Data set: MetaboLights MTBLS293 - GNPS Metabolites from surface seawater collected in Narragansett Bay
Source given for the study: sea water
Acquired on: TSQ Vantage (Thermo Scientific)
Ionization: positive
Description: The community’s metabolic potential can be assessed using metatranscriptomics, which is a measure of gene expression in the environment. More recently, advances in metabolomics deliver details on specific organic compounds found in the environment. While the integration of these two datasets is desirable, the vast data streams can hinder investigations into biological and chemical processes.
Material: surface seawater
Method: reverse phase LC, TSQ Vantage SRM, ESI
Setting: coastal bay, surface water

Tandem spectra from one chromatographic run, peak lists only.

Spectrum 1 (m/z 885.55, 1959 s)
309.20 (int. 60)
631.40 (int. 738)
657.22 (int. 999)
658.43 (int. 109)
723.16 (int. 246)
723.68 (int. 260)

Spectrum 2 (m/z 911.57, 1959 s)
494.97 (int. 30)
614.34 (int. 48)
657.43 (int. 734)
657.95 (int. 23)
683.59 (int. 86)
749.67 (int. 68)
892.91 (int. 61)
911.63 (int. 999)

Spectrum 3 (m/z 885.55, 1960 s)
484.23 (int. 56)
588.44 (int. 43)
604.87 (int. 96)
631.25 (int. 73)
632.35 (int. 905)
657.32 (int. 422)
658.36 (int. 999)

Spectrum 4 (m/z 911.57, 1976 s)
495.29 (int. 140)
655.61 (int. 21)
657.43 (int. 999)
658.37 (int. 397)
683.47 (int. 64)

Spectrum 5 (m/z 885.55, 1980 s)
387.68 (int. 44)
495.12 (int. 82)
631.21 (int. 245)
657.45 (int. 999)
658.48 (int. 46)
723.10 (int. 86)

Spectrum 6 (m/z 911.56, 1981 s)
363.12 (int. 34)
614.49 (int. 45)
657.31 (int. 524)
810.25 (int. 69)
911.63 (int. 999)

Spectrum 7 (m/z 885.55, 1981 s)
631.28 (int. 40)
632.39 (int. 222)
657.09 (int. 69)
657.67 (int. 78)
658.35 (int. 999)
